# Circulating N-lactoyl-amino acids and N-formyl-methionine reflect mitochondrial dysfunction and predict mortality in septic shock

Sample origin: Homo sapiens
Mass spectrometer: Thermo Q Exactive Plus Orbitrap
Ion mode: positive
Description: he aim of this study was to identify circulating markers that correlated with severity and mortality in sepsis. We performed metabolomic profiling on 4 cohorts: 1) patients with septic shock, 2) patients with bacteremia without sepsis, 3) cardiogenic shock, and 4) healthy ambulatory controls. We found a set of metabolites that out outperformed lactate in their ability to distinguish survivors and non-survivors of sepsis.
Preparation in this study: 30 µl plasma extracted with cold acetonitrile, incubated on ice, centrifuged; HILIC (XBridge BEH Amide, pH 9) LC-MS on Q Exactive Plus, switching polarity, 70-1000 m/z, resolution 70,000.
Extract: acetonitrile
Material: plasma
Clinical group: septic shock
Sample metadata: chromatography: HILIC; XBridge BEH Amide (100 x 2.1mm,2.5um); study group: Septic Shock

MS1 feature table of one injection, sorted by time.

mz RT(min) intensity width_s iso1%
199.180 3.32 7.9e4 47 -
79.450 3.32 7.2e4 8 -
193.122 3.34 4.3e5 13 -
124.087 3.34 3.6e5 55 -
369.154 3.34 3.4e5 12 -
284.185 3.34 2.9e5 12 -
285.123 3.34 1.5e5 23 -
79.228 3.34 1.2e5 10 -
167.070 3.34 1.1e5 6 -
475.171 3.34 1.1e5 22 -
484.290 3.34 1.1e5 12 -
898.010 3.34 1.0e5 12 -
739.955 3.34 8.5e4 10 -
151.075 3.34 8.3e4 6 -
410.144 3.36 1.9e5 19 -
528.333 3.36 1.8e5 11 78
543.342 3.36 1.6e5 15 -
281.113 3.36 1.5e5 8 -
96.044 3.36 1.1e5 10 -
783.481 3.36 9.9e4 10 78
175.071 3.36 9.6e4 9 -
513.992 3.38 9.9e4 11 -
498.982 3.38 9.7e4 13 -
805.996 3.38 8.1e4 10 -
287.139 3.38 7.0e4 10 -
956.042 3.38 6.4e4 5 -
312.130 3.40 7.6e5 10 15
142.086 3.40 3.3e5 11 -
180.088 3.40 2.2e5 10 -
559.315 3.40 1.3e5 35 -
211.071 3.40 8.7e4 7 -
558.686 3.40 4.1e4 9 -
229.082 3.43 2.0e5 10 -
272.186 3.43 1.8e5 11 -
133.050 3.43 1.2e5 7 -
514.286 3.43 1.1e5 12 -
157.061 3.43 1.0e5 9 -
122.096 3.43 9.6e4 19 -
543.677 3.43 9.2e4 9 -
827.508 3.43 7.5e4 10 99
359.196 3.43 7.1e4 9 -
529.001 3.43 6.7e4 6 -
604.343 3.43 4.5e4 6 -
160.133 3.45 6.7e5 10 9
114.128 3.45 3.0e5 10 -
111.055 3.45 2.4e5 39 -
557.684 3.45 2.2e5 11 91
543.008 3.45 1.7e5 13 -
79.006 3.45 1.2e5 9 -
160.054 3.45 9.6e4 5 -
849.521 3.45 8.5e4 11 88
328.212 3.45 8.4e4 16 -
97.028 3.45 8.2e4 7 -
299.237 3.45 7.6e4 11 -
402.285 3.45 6.7e4 16 -
223.096 3.45 5.7e4 9 -
83.086 3.45 4.7e4 5 -
181.086 3.45 4.6e4 7 -
125.164 3.47 4.6e5 5 -
257.149 3.47 4.5e5 12 13
258.109 3.47 4.2e5 13 11
301.133 3.47 2.5e5 5 -
572.359 3.47 2.3e5 12 83
587.034 3.47 2.2e5 13 98
602.044 3.47 1.9e5 13 60
181.061 3.47 1.7e5 10 -
259.093 3.47 1.6e5 10 -
159.051 3.47 1.6e5 9 -
127.073 3.47 1.6e5 10 -
139.050 3.47 1.6e5 11 -
179.147 3.47 1.4e5 4 -
120.011 3.47 1.2e5 32 -
617.053 3.47 1.2e5 14 -
79.450 3.47 1.2e5 10 -
175.054 3.47 9.7e4 11 -
872.035 3.47 6.6e4 15 -
165.076 3.47 5.5e4 8 -
893.547 3.49 6.7e4 10 81
224.128 3.49 4.9e4 13 -
122.024 3.49 4.2e4 6 -
616.385 3.53 2.5e5 10 83
102.128 3.53 1.7e5 8 -
185.117 3.53 7.2e4 16 -
617.388 3.53 6.2e4 8 -
915.560 3.53 4.6e4 11 112
150.113 3.55 7.9e5 8 5
163.042 3.55 5.7e5 10 8
126.066 3.55 4.7e5 9 -
330.227 3.55 2.9e5 17 17
631.060 3.55 2.4e5 11 71
601.710 3.55 2.1e5 15 -
603.293 3.55 1.8e5 5 -
645.735 3.55 1.6e5 14 105
621.303 3.55 1.4e5 5 -
675.086 3.55 8.7e4 10 95
489.061 3.55 6.1e4 10 -
285.027 3.55 5.5e4 9 -
937.573 3.55 5.2e4 11 98
361.274 3.55 5.1e4 8 -
877.069 3.55 4.5e4 20 -
298.115 3.57 3.3e5 10 11
583.255 3.57 3.2e5 6 41
154.072 3.57 1.4e5 9 -
133.032 3.57 1.3e5 10 -
432.202 3.57 1.3e5 9 25
579.293 3.57 1.2e5 6 -
660.411 3.57 1.2e5 11 116
522.081 3.57 9.1e4 9 -
511.074 3.57 7.6e4 10 -
689.761 3.57 7.2e4 12 121
207.049 3.57 5.0e4 6 -
488.810 3.57 4.8e4 9 -
296.149 3.57 4.0e4 6 -
112.051 3.59 2.0e5 10 -
182.067 3.59 1.8e5 9 -
352.121 3.59 1.4e5 5 -
485.268 3.59 1.2e5 6 -
597.303 3.59 9.7e4 5 -
158.118 3.59 8.8e4 10 -
633.356 3.59 6.7e4 5 -
174.087 3.59 6.7e4 9 -
474.321 3.59 6.6e4 7 -
499.817 3.59 6.3e4 10 -
544.094 3.59 5.3e4 7 -
704.438 3.59 5.0e4 12 -
500.069 3.59 5.0e4 13 -
160.043 3.61 9.2e5 15 -
285.219 3.61 5.0e5 5 33
192.069 3.61 2.4e5 16 -
328.121 3.61 1.7e5 6 -
303.170 3.61 1.0e5 7 -
110.035 3.61 1.0e5 9 -
150.058 3.61 8.0e4 14 -
533.087 3.61 7.7e4 11 -
589.302 3.61 7.4e4 7 -
614.389 3.61 6.9e4 5 -
167.091 3.61 6.7e4 7 -
311.548 3.61 6.4e4 20 -
713.565 3.61 4.9e4 14 -
114.037 3.61 4.8e4 22 -
259.104 3.63 5.7e5 9 8
245.150 3.63 4.7e5 6 -
509.335 3.63 3.4e5 5 27
369.154 3.63 2.9e5 5 -
424.160 3.63 1.7e5 6 -
412.284 3.63 1.4e5 5 -
301.139 3.63 1.2e5 9 -
528.263 3.63 1.2e5 6 -
147.065 3.63 1.1e5 14 -
521.830 3.63 9.4e4 12 63
127.061 3.63 7.0e4 9 -
129.055 3.63 6.5e4 15 -
177.127 3.63 6.5e4 6 -
532.837 3.63 6.4e4 11 -
510.824 3.63 6.3e4 10 82
104.053 3.63 5.6e4 9 -
545.289 3.63 5.4e4 5 -
443.057 3.63 5.1e4 17 -
174.058 3.63 4.3e4 11 -
83.049 3.63 4.1e4 17 -
547.305 3.66 5.1e5 6 35
332.243 3.66 4.9e5 10 16
432.311 3.66 4.1e5 4 29
158.154 3.66 2.5e5 5 -
464.192 3.66 1.5e5 7 -
458.347 3.66 1.3e5 5 -
510.252 3.66 1.2e5 5 -
449.337 3.66 1.2e5 5 -
337.051 3.66 1.0e5 20 -
419.551 3.66 8.6e4 17 -
720.055 3.66 7.3e4 15 -
871.077 3.66 7.2e4 14 -
713.092 3.66 6.9e4 12 -
364.551 3.66 6.4e4 16 -
555.100 3.66 5.7e4 7 -
870.078 3.66 5.4e4 12 -
553.558 3.66 4.7e4 16 -
704.772 3.66 4.6e4 13 -
346.038 3.66 4.1e4 15 -
100.051 3.68 5.6e5 9 -
552.059 3.68 5.0e5 21 -
414.300 3.68 4.7e5 7 31
554.056 3.68 4.0e5 20 -
630.421 3.68 3.2e5 6 34
402.176 3.68 3.0e5 6 -
478.197 3.68 2.3e5 10 32
383.331 3.68 2.0e5 7 22
124.039 3.68 1.6e5 21 -
254.102 3.68 1.5e5 7 -
341.045 3.68 1.1e5 20 -
543.843 3.68 7.5e4 12 72
157.072 3.68 7.2e4 10 -
88.063 3.68 7.2e4 26 -
231.170 3.68 7.0e4 11 -
449.047 3.68 6.9e4 14 -
113.035 3.68 6.7e4 13 -
207.149 3.68 6.5e4 5 -
219.076 3.68 6.0e4 7 -
712.567 3.68 5.6e4 17 -
715.089 3.68 5.2e4 10 -
